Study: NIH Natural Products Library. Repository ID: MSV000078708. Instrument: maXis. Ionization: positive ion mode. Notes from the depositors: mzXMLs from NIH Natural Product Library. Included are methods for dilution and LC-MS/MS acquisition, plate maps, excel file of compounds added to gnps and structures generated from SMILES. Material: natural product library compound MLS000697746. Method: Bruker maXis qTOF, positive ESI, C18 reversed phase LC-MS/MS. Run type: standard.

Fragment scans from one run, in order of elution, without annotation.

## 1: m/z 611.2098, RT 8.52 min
181.0841:30,269.0046:30,283.2561:31,331.0687:33,355.0700:41,574.0684:32,576.9045:32,609.3394:100,609.4340:31,609.4921:30

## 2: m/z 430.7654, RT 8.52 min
107.0840:53,116.0503:39,137.0119:37,158.9651:87,217.7513:44,226.9480:38,295.1201:35,311.2957:100,312.2927:94,429.1888:37

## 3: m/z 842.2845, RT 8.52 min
158.9654:53,226.9490:100,233.0815:42,251.0906:43,279.0888:95,282.1488:41,297.0984:64,346.1698:70,417.3045:43,610.4040:62

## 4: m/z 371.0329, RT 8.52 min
108.0893:28,133.0709:40,162.1340:25,267.2741:25,283.2620:31,324.3221:39,357.0276:30,368.4261:100,369.1516:35,369.4273:57

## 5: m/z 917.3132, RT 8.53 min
264.0916:52,285.1535:50,309.0827:57,351.1016:58,352.1167:71,509.1451:55,805.5161:61,857.6214:85,914.6611:97,915.6368:100

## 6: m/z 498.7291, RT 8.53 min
109.9680:84,172.1055:76,177.1314:65,226.9561:68,244.0304:67,343.1418:62,352.1069:76,468.7963:100,475.3215:73,496.3378:84

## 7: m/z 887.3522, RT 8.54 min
226.9488:83,243.9475:48,551.2897:52,577.8986:50,664.3887:53,774.5474:50,775.5209:54,775.5887:49,776.5287:100,885.6536:53

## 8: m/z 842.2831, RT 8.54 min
207.1077:31,226.9529:36,233.0779:33,279.0839:100,282.1453:42,283.1403:32,498.2783:31,673.4464:28,785.5849:53,840.5716:28

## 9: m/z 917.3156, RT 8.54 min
226.9496:100,259.0974:57,293.1109:68,305.0976:58,311.1114:53,323.1135:83,333.0934:80,518.2974:52,745.4666:83,857.6143:66

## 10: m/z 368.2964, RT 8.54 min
107.9672:92,146.9999:100,167.9195:82,230.9106:88,242.9990:96,284.2935:78,307.0266:84,310.1031:88,314.0269:94,330.3300:82

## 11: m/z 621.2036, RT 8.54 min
158.9714:58,160.1254:55,244.9295:55,324.3705:60,352.7940:55,399.2307:71,446.4450:61,475.1822:69,483.3780:55,619.4315:100

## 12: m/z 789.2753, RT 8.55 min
123.0983:53,124.0855:51,181.9742:51,279.0791:86,306.1971:51,352.9062:62,376.1437:51,462.1915:61,466.5103:57,709.3760:100

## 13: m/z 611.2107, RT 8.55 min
135.0063:83,136.0188:40,226.9534:44,284.2767:55,359.1740:42,439.1786:43,608.3948:54,609.3364:100,609.4075:40,609.5490:41

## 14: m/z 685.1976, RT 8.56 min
120.9856:58,153.0058:61,158.9639:66,216.9176:54,398.4792:54,465.2357:60,507.0940:61,591.3774:59,682.4797:64,683.4399:100

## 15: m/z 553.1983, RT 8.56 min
132.9926:35,287.1473:32,296.3474:33,323.1348:34,432.6834:33,530.3327:33,550.6275:100,550.7054:34,551.0370:33,551.3534:49

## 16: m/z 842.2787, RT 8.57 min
226.9479:40,277.1540:41,279.0847:100,297.0969:46,362.9299:47,417.2902:41,425.2717:34,561.3267:34,670.4864:50,674.4598:41

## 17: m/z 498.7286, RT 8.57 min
117.0665:30,158.9653:100,159.9717:31,226.9527:48,252.8764:27,379.1797:27,382.1853:28,415.1822:27,455.3117:35,496.3341:32

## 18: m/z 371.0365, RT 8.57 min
118.0656:49,234.1335:42,284.0350:39,302.1877:43,311.2185:67,322.3911:49,324.3300:47,352.3118:50,352.3977:45,368.4207:100

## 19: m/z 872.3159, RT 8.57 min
226.9457:100,265.9640:65,277.1032:85,323.1060:63,363.1642:66,404.2168:57,755.5258:60,813.6060:67,815.5551:74,870.6137:61

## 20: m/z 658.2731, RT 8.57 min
113.1292:55,207.0704:100,225.0770:89,283.2775:57,290.1556:50,434.2366:67,485.2260:57,546.3759:86,599.3952:52,656.4697:90

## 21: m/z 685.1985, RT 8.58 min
243.9400:82,311.3045:97,496.3018:60,531.2548:60,531.6860:57,620.4025:59,637.4103:59,683.1101:55,683.4385:86,683.5295:100

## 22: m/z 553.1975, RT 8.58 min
237.0542:22,298.3419:54,389.4451:24,401.2256:22,519.8346:21,550.5143:22,550.6267:100,551.3530:29,551.3684:36,551.6287:65

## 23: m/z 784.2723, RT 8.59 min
107.0719:8,107.9713:8,122.0964:100,123.0978:22,124.0899:8,158.9614:9,218.9245:10,226.9509:30,430.2776:7,430.9301:9

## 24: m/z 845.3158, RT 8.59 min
196.8951:41,255.1409:39,279.0821:55,280.0861:52,305.1436:38,329.1591:42,340.7235:38,346.1662:80,842.5891:59,843.5889:100

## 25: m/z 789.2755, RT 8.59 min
122.0967:100,123.0973:64,124.1125:56,130.1589:96,235.0929:100,430.9260:78,495.2604:62,677.4227:76,678.4520:57,786.7088:60

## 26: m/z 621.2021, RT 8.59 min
100.0803:78,129.9894:100,260.8990:70,411.1491:74,453.1650:65,523.2299:65,618.4954:64,618.6636:68,619.3679:64,619.6393:61

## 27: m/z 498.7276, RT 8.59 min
109.0868:76,140.0782:73,159.9668:86,184.8867:100,184.9798:75,226.9327:76,349.8880:84,371.1846:68,495.3357:68,496.8225:71

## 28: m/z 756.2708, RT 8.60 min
158.9615:31,250.9055:26,360.1387:25,449.1495:25,472.2645:32,685.4392:33,696.3435:41,711.3756:87,712.3800:100,713.3847:49

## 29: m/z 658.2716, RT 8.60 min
133.0697:71,179.0719:73,184.8842:57,225.0731:100,284.2633:58,383.1433:84,434.2376:92,505.5314:60,601.4413:74,656.4601:57

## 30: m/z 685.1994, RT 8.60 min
313.1249:38,437.2001:42,497.2704:49,551.9166:38,611.4036:54,619.5239:44,654.9376:42,683.4310:100,683.5334:75,683.5803:59

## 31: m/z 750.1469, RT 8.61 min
487.1891:7,637.3071:6,685.4337:8,693.3505:10,694.3377:6,695.3488:11,709.3788:100,710.3820:59,711.3781:44,712.3824:15

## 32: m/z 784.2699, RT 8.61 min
106.0669:10,107.0736:11,118.1268:6,122.0970:100,123.0976:26,415.1748:6,495.2583:9,515.9392:6,551.3204:8,714.4549:7

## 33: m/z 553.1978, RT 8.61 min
156.8383:27,174.1271:31,189.1368:25,193.0408:28,199.0993:23,218.0304:33,550.6240:100,551.3684:33,551.4958:24,551.6287:54

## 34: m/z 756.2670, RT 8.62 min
228.1417:23,256.1313:28,320.1523:35,321.1543:30,584.3859:25,685.4296:47,686.4417:31,695.3555:27,711.3732:69,712.3786:100

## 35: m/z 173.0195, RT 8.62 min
116.0610:28,132.0809:40,146.0797:43,154.0615:55,157.0901:43,158.1045:39,159.0930:100,160.0999:49,170.0879:32,171.0887:36

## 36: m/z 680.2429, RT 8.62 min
327.0816:24,383.1402:53,439.2009:100,440.2061:25,495.2628:87,496.2756:34,551.3326:65,552.3300:51,607.3878:45,677.4440:33

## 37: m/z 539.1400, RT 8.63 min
102.8873:10,112.0460:11,127.0361:11,144.9346:12,441.2148:63,497.2776:100,498.2829:26,515.2710:11,537.3489:35,537.3987:18

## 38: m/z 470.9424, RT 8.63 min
116.0534:76,128.1433:19,129.9895:33,158.9590:20,160.1079:20,172.1155:100,197.9719:22,252.8767:20,467.8189:21,469.3825:34

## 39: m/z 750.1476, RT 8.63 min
487.1707:8,685.4353:23,686.4331:20,693.3456:13,694.3553:16,695.3410:15,709.3776:100,710.3829:48,711.3801:67,712.3819:32

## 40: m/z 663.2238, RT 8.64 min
307.1059:14,327.0785:22,383.1408:58,384.1387:16,439.2001:52,440.2079:23,495.2629:100,496.2663:29,551.3277:42,661.4537:19

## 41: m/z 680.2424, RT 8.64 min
327.0781:25,383.1393:49,384.1400:20,439.2012:64,440.2131:24,495.2650:100,496.2701:32,551.3229:61,607.3913:61,608.3920:27

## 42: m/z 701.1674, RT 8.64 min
148.9417:30,184.1120:30,216.9356:30,226.9513:100,294.9423:34,388.8565:34,698.4794:33,698.9474:38,698.9910:35,699.4653:36

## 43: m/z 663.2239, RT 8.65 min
251.0453:16,327.0769:29,383.1380:56,439.2003:77,440.2103:16,495.2641:100,496.2663:35,551.3239:64,552.3252:22,607.3881:20

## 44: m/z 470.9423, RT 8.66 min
116.0516:66,129.9883:9,172.1154:100,173.1162:12,217.1052:9,261.0241:11,284.0047:9,329.1732:9,331.1984:10,469.3852:13

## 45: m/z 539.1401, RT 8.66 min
129.9892:34,158.9613:34,302.1080:34,327.0786:34,415.2875:34,441.2066:48,442.2253:34,497.2788:78,498.2768:47,537.3411:100

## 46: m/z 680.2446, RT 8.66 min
327.0722:24,383.1425:33,439.2018:64,495.2631:94,496.2683:38,551.3278:100,552.3312:23,607.3882:28,608.3929:24,677.4622:24

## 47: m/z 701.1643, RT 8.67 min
158.9618:41,226.9523:100,357.1435:32,386.1876:32,505.6024:33,554.0122:31,565.1514:43,636.5374:35,695.4566:44,699.5618:39

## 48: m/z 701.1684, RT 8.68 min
158.9668:92,159.9666:33,226.9527:100,256.1339:30,311.2886:33,362.9392:30,373.7538:32,685.4028:37,698.4824:50,699.4732:29

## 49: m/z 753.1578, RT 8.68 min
228.1333:17,685.4355:100,686.4321:32,687.4318:29,693.3464:40,694.3543:19,709.3761:80,710.3796:45,711.3700:54,712.3775:36

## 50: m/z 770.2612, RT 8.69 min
95.0945:10,108.0818:100,109.0767:27,225.1520:9,226.9487:19,362.9309:15,685.4272:24,686.4385:15,701.3948:11,767.6364:11

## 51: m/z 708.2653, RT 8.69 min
186.1158:35,378.9121:38,383.1404:60,439.2004:100,495.2614:68,496.2643:53,551.3267:68,552.3371:91,553.8435:38,706.4916:54

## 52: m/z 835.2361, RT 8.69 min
170.1006:7,172.1125:8,173.0782:100,174.0822:16,174.1918:8,175.1216:18,226.9518:8,362.9238:7,685.4270:11,831.5958:8

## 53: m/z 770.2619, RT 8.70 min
108.0810:100,109.0764:26,110.0891:9,158.9666:21,226.9522:16,227.1968:10,227.9564:13,391.2854:15,505.2722:9,685.4323:27

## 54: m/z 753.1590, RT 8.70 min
226.9532:11,685.4344:100,686.4349:50,687.4312:21,693.3437:17,694.3514:14,709.3760:54,710.3860:46,711.3717:53,712.3696:21

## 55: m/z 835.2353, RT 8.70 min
126.8477:5,171.1470:6,172.1100:9,173.0784:100,174.0836:10,175.1237:30,226.9480:8,354.8834:6,685.4371:26,833.6061:6

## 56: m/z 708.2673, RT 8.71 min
439.1965:39,495.2774:64,496.2719:29,497.2666:51,551.3239:100,607.3909:42,608.3923:27,663.4505:29,687.4747:29,705.5113:28

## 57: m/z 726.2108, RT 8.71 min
685.4343:100,686.4374:45,687.4402:12

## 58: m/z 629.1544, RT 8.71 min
150.9792:76,226.9509:86,261.1436:83,267.0365:84,311.2154:83,369.2624:81,440.1179:90,584.3913:100,587.4305:88,626.3709:78

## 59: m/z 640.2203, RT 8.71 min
118.9975:48,121.0154:100,171.0106:65,226.0822:55,250.1748:46,255.2326:45,283.2649:82,313.2965:47,371.1501:68,606.3793:61

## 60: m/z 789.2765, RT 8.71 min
107.0725:18,122.0962:100,123.1012:35,124.0915:26,130.1593:59,226.9491:24,235.0941:25,279.0873:27,617.4066:17,686.4244:26

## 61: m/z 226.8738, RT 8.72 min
98.9586:41,153.0405:33,169.0797:47,171.0783:34,194.1014:39,197.1078:100,198.1204:39,200.1172:39,209.0958:37,225.1500:34

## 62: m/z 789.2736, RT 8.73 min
107.0770:40,122.0967:100,123.0958:99,124.0887:59,130.1592:71,207.1045:37,226.9492:28,279.0819:28,495.2619:44,552.3281:27

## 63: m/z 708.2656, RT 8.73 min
320.2332:32,371.1658:34,383.1440:41,439.2002:54,495.2664:100,496.2741:43,551.3259:36,552.3289:38,607.3882:41,608.3904:57

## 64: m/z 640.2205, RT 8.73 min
134.9949:55,153.0011:100,180.1452:63,186.0806:61,255.2338:59,256.2396:61,265.9579:57,391.3122:77,615.9984:71,637.4579:57

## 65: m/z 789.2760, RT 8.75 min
122.0955:100,123.0959:31,130.1581:41,131.1637:16,226.9542:28,243.9406:17,279.0873:17,617.3959:26,677.4151:27,729.5257:17

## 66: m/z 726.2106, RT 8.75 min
685.4349:100,686.4373:46,687.4382:12

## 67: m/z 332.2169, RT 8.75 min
129.9860:31,191.0742:36,218.1010:31,240.2664:100,241.2750:71,245.1073:26,275.1535:42,299.1478:28,303.0815:31,315.1851:26

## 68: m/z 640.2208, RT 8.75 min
97.0926:52,115.1110:55,153.0046:68,215.0928:63,283.2644:53,371.1676:64,391.3078:100,618.0753:55,634.4114:54,638.5489:54

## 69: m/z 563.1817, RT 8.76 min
158.9599:23,226.9495:21,281.3075:22,287.1366:25,495.2742:21,555.3446:22,560.3936:31,561.2795:23,561.3985:100,561.4917:23

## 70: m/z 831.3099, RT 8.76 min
104.0514:14,147.0773:13,172.1118:31,173.0776:100,226.9543:12,252.2000:13,275.1568:12,357.1555:12,425.2232:12,719.4720:14

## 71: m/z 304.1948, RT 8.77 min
145.8129:24,177.1367:35,212.2392:100,213.2548:52,288.1694:36,290.1764:21,302.2643:27

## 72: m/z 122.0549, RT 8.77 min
106.0658:100,107.0720:54

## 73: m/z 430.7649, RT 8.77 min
158.9676:54,231.1771:23,243.0830:31,299.9021:28,311.2927:100,313.3046:26,316.2602:24,329.2424:32,345.2391:27,428.3027:39

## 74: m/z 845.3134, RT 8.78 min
186.1255:60,218.9218:58,226.9563:65,261.0729:85,279.0902:100,280.0836:79,297.0964:65,371.1530:45,673.4566:43,843.6022:42

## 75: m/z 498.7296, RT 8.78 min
116.0567:83,158.9722:89,177.9827:83,178.9664:85,184.8855:74,208.0811:83,315.3547:91,318.8030:78,432.6965:74,495.3362:100

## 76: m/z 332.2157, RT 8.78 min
125.0296:27,129.9885:46,130.9055:32,200.1454:35,240.2689:100,241.2742:26,244.8674:27,275.1303:38,290.1595:32,317.0677:42

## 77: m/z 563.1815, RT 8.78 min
158.9662:26,252.0767:22,267.2545:23,282.9731:22,286.7690:26,291.0891:26,331.1230:23,527.3814:23,560.3885:26,561.3974:100

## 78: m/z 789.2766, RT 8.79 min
122.0971:100,123.0961:45,124.0880:48,130.1592:54,207.0995:50,226.9539:54,279.0881:57,505.2676:54,617.4013:50,786.5805:48

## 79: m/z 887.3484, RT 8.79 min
158.9635:65,225.1408:55,226.9480:62,242.9247:65,357.1495:49,533.2712:67,663.4083:58,685.4438:60,775.5317:100,885.6493:71

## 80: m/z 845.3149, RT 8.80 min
179.1555:51,188.1417:55,251.0985:97,261.0723:62,279.0856:89,297.0967:100,673.4689:70,785.5898:90,843.5945:65,843.6818:49

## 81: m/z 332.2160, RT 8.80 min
168.1699:40,198.1287:47,226.2408:38,231.2526:65,240.2782:100,241.2648:42,274.0912:46,291.0584:41,301.1682:42,303.0883:44

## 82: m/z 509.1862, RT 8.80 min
116.0567:59,129.9826:65,142.9359:65,151.9713:51,172.1185:55,327.1942:49,371.1590:99,506.3327:100,506.3688:57,507.3277:87

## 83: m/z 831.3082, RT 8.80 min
171.0574:16,173.0791:100,218.9216:17,226.9533:29,338.9735:17,355.1121:17,361.8989:16,495.2230:18,607.3391:28,719.4684:27

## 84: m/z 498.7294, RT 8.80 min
133.1053:61,158.9916:80,184.8800:62,218.0626:70,226.9516:100,270.3151:73,280.0511:69,321.0456:53,352.0918:64,451.1422:56

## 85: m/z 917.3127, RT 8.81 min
213.0920:94,226.9552:67,287.0911:56,311.1125:55,333.0939:100,343.1564:54,352.1030:70,634.3710:60,677.9814:62,914.6335:58

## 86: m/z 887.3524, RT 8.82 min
226.9511:43,240.1161:45,329.2495:43,551.2738:57,663.4213:72,765.0114:37,775.5276:100,776.5312:98,884.6029:47,885.6489:55

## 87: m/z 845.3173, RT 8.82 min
187.0731:30,251.0853:33,279.0870:100,280.0897:31,297.1058:29,561.3341:34,604.4546:30,673.4731:32,785.6063:28,843.5754:37

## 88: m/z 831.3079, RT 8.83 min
97.9770:60,172.1186:62,173.0764:100,174.0824:67,199.0430:64,226.9586:70,362.9204:56,607.3469:72,719.4672:94,720.4533:94

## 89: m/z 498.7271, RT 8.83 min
107.9631:28,158.9625:100,173.0781:28,184.8882:38,226.9425:100,228.9581:32,371.1464:41,388.2992:25,495.2208:28,496.8476:39

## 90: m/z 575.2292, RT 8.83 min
129.9917:25,150.9792:23,331.2641:21,338.3509:24,371.1704:32,463.3028:100,464.3029:30,486.1740:22,573.3783:22,573.4299:40

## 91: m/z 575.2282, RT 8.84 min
133.0984:24,173.1227:23,181.0466:23,351.1790:46,356.2195:23,357.8026:24,371.1496:26,463.2996:100,464.3095:29,573.4238:51

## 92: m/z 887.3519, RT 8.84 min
226.9527:52,227.1308:39,551.2656:47,552.2874:41,572.5958:39,663.4097:48,690.5647:39,775.5336:100,776.5079:59,831.5948:45

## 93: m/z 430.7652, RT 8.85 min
137.0678:39,158.9622:100,163.0196:26,226.9445:41,299.3474:28,311.2948:95,312.0868:30,374.1818:31,385.3206:33,389.2412:46

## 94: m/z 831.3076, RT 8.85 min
106.9522:54,221.0738:62,226.9486:100,230.9290:73,353.0598:56,415.1098:51,495.2075:72,607.3437:89,719.4776:99,813.9034:69

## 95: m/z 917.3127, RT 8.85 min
158.9685:84,245.0835:46,259.1013:100,269.0865:60,277.0973:46,287.0909:72,333.0974:53,334.0993:43,565.9673:56,677.9703:64

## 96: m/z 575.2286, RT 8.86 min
129.9870:19,226.1328:19,351.1719:54,372.1628:18,372.2742:20,463.3012:100,464.3054:48,573.4128:24,573.4437:22,573.6718:19

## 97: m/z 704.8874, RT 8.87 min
158.9677:100,175.9543:32,226.9538:82,265.9615:43,280.9942:32,301.1196:33,371.1652:30,449.3469:32,687.4549:39,701.5323:33

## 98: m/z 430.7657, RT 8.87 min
95.0344:26,122.1091:23,123.9391:29,158.9604:83,164.9232:28,170.1448:23,209.0376:25,302.2050:24,311.2960:100,428.7388:24

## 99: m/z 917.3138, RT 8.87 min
226.9462:44,241.0945:48,272.0945:40,277.1076:49,287.0906:67,293.1680:73,305.1004:100,857.6029:42,914.6537:59,915.6583:50

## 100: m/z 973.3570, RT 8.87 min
158.9649:30,226.9511:100,287.0908:25,305.1192:32,308.1189:25,333.0981:26,433.2342:24,498.8987:26,970.6518:97,971.6667:45
